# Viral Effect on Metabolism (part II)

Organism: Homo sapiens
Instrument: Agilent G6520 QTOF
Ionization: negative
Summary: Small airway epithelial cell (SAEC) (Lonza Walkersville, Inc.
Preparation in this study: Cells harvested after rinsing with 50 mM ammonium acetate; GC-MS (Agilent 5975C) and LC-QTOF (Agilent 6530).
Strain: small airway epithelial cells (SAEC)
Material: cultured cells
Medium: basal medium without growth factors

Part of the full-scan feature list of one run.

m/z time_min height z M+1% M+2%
391.240 10.81 9.1e2 - - -
217.007 10.81 8.5e2 - - -
156.954 10.83 1.3e3 - - -
430.976 10.83 1.2e3 - - -
211.064 10.83 1.2e3 - - -
365.253 10.83 8.5e2 - - -
514.290 10.83 8.4e2 - - -
210.918 10.83 7.6e2 - - -
449.285 10.85 1.1e3 - - -
486.251 10.86 8.7e2 - - -
386.817 10.86 7.7e2 - - -
480.968 10.88 1.0e3 - - -
198.963 10.88 1.0e3 - - -
310.878 10.88 9.2e2 - - -
119.976 10.88 7.9e2 - - -
327.017 10.90 9.7e2 - - -
165.018 10.91 1.3e3 - - -
449.289 10.91 9.8e2 - - -
489.293 10.91 9.2e2 - - -
138.019 10.91 8.1e2 - - -
156.987 10.93 1.2e3 - - -
215.036 10.93 1.1e3 - - -
291.101 10.95 1.1e3 - - -
327.012 10.95 8.6e2 - - -
418.252 10.95 8.6e2 - - -
511.312 10.95 8.2e2 - - -
201.027 10.95 7.4e2 - - -
472.255 10.96 9.7e2 - - -
217.001 10.96 8.3e2 - - -
82.975 10.96 7.6e2 - - -
414.253 10.98 1.4e3 - - -
165.021 10.98 1.3e3 - - -
275.103 10.98 1.2e3 - - -
495.275 10.98 8.4e2 - - -
176.928 10.98 8.0e2 - - -
475.297 11.00 1.2e3 - - -
310.882 11.01 1.0e3 - - -
261.127 11.01 9.0e2 - - -
263.045 11.03 9.7e2 - - -
501.273 11.03 8.2e2 - - -
755.456 11.05 1.1e3 - - -
419.247 11.05 7.9e2 - - -
474.272 11.05 7.8e2 - - -
529.289 11.06 7.9e2 - - -
228.931 11.08 1.5e3 - - -
489.286 11.08 1.2e3 - - -
310.876 11.10 1.5e3 - - -
244.906 11.10 1.2e3 - - -
263.041 11.10 8.8e2 - - -
254.960 11.10 7.8e2 - - -
311.167 11.10 7.4e2 - - -
225.078 11.11 1.2e3 - - -
289.075 11.11 1.1e3 - - -
198.968 11.11 8.1e2 - - -
294.900 11.13 1.2e3 - - -
248.047 11.13 1.2e3 - - -
388.132 11.13 1.1e3 - - -
350.866 11.13 7.5e2 - - -
351.091 11.15 1.1e3 - - -
248.052 11.16 1.2e3 - - -
307.016 11.18 8.2e2 - - -
265.150 11.18 7.9e2 - - -
434.297 11.21 1.5e3 - - -
134.972 11.21 1.5e3 - - -
352.855 11.21 1.0e3 - - -
254.957 11.21 7.9e2 - - -
132.936 11.23 1.4e3 - - -
253.072 11.23 1.2e3 - - -
263.046 11.23 1.1e3 - - -
497.276 11.23 1.1e3 - - -
515.295 11.23 9.4e2 - - -
244.905 11.25 1.5e3 - - -
515.289 11.25 1.2e3 - - -
327.013 11.25 1.1e3 - - -
511.311 11.25 9.3e2 - - -
194.984 11.26 1.0e3 - - -
194.058 11.26 7.4e2 - - -
275.105 11.28 1.2e3 - - -
391.240 11.28 9.2e2 - - -
435.278 11.30 1.1e3 - - -
404.232 11.30 9.0e2 - - -
502.251 11.30 7.9e2 - - -
330.981 11.31 1.5e3 - - -
414.250 11.31 1.1e3 - - -
488.271 11.31 8.7e2 - - -
497.279 11.33 1.0e3 - - -
269.249 11.33 8.2e2 - - -
192.070 11.35 1.4e3 - - -
234.047 11.35 1.1e3 - - -
609.350 11.35 8.9e2 - - -
316.063 11.35 8.0e2 - - -
261.125 11.36 9.5e2 - - -
351.095 11.36 8.9e2 - - -
417.266 11.38 1.1e3 - - -
262.073 11.38 8.7e2 - - -
275.106 11.40 1.1e3 - - -
908.053 11.40 1.1e3 - - -
472.254 11.40 9.7e2 - - -
201.024 11.41 1.0e3 - - -
211.064 11.41 1.0e3 - - -
116.072 11.43 1.3e3 - - -
472.245 11.43 1.0e3 - - -
291.097 11.45 1.0e3 - - -
352.857 11.45 8.8e2 - - -
156.986 11.45 8.7e2 - - -
494.297 11.45 8.0e2 - - -
486.252 11.45 7.8e2 - - -
291.102 11.46 1.2e3 - - -
529.280 11.46 9.5e2 - - -
317.095 11.46 7.9e2 - - -
271.083 11.50 1.4e3 - - -
94.981 11.50 1.0e3 - - -
276.052 11.50 1.0e3 - - -
475.301 11.53 1.0e3 - - -
502.255 11.53 8.6e2 - - -
156.952 11.55 1.6e3 - - -
449.287 11.55 1.3e3 - - -
262.075 11.55 9.5e2 - - -
164.977 11.55 7.8e2 - - -
661.369 11.55 7.6e2 - - -
294.903 11.56 1.2e3 - - -
194.984 11.56 9.5e2 - - -
462.272 11.56 7.9e2 - - -
114.926 11.56 7.6e2 - - -
755.450 11.58 9.7e2 - - -
277.051 11.58 8.2e2 - - -
448.266 11.60 1.1e3 - - -
341.029 11.60 8.2e2 - - -
625.392 11.60 7.4e2 - - -
609.348 11.61 1.0e3 - - -
475.295 11.61 9.1e2 - - -
517.283 11.61 8.8e2 - - -
635.352 11.61 7.5e2 1 59 -
780.027 11.63 1.2e3 - - -
325.187 11.63 1.0e3 - - -
263.045 11.63 8.9e2 - - -
542.297 11.63 7.5e2 - - -
262.072 11.65 1.1e3 - - -
463.291 11.65 1.0e3 - - -
388.815 11.66 8.5e2 - - -
253.070 11.68 1.2e3 - - -
511.305 11.68 8.4e2 - - -
210.918 11.68 7.9e2 - - -
156.988 11.68 7.7e2 - - -
940.000 11.70 1.6e3 - - -
691.972 11.70 1.6e3 - - -
706.992 11.70 1.4e3 - - -
339.196 11.70 1.3e3 - - -
608.383 11.70 1.3e3 - - -
1062.018 11.70 1.0e3 - - -
866.004 11.70 9.0e2 - - -
305.023 11.70 8.7e2 - - -
265.145 11.70 8.5e2 - - -
497.274 11.71 1.1e3 - - -
280.985 11.73 1.6e3 - - -
495.279 11.73 7.5e2 - - -
276.049 11.75 9.7e2 - - -
286.100 11.75 9.1e2 - - -
530.967 11.75 8.0e2 - - -
511.298 11.75 7.9e2 - - -
515.296 11.76 1.2e3 - - -
475.303 11.76 9.0e2 - - -
156.985 11.76 7.8e2 - - -
261.126 11.78 1.0e3 - - -
513.288 11.78 1.0e3 - - -
254.959 11.78 9.4e2 - - -
176.929 11.78 7.8e2 - - -
294.901 11.80 1.1e3 - - -
449.284 11.81 1.3e3 - - -
310.878 11.81 9.4e2 - - -
227.203 11.83 1.5e3 - - -
418.249 11.83 1.0e3 - - -
316.061 11.83 7.4e2 - - -
132.996 11.85 1.1e3 - - -
261.124 11.85 7.6e2 - - -
217.008 11.85 7.4e2 - - -
159.010 11.86 7.4e2 - - -
472.251 11.88 1.2e3 - - -
388.132 11.88 1.2e3 - - -
257.043 11.88 1.1e3 - - -
476.321 11.88 9.2e2 - - -
474.263 11.88 8.5e2 - - -
174.955 11.90 9.8e2 - - -
513.283 11.90 9.6e2 - - -
663.348 11.91 1.4e3 - - -
327.016 11.91 1.1e3 - - -
215.033 11.91 8.7e2 - - -
592.334 11.93 9.1e2 - - -
258.922 11.95 8.9e2 - - -
662.367 11.95 7.9e2 - - -
194.983 11.95 7.8e2 - - -
280.984 11.96 1.6e3 - - -
609.357 11.96 1.2e3 - - -
608.379 11.96 1.1e3 - - -
263.043 11.96 9.5e2 - - -
116.996 11.96 9.3e2 - - -
445.258 11.96 8.0e2 - - -
540.313 11.96 7.7e2 - - -
501.268 11.96 7.5e2 - - -
394.974 11.98 1.2e3 - - -
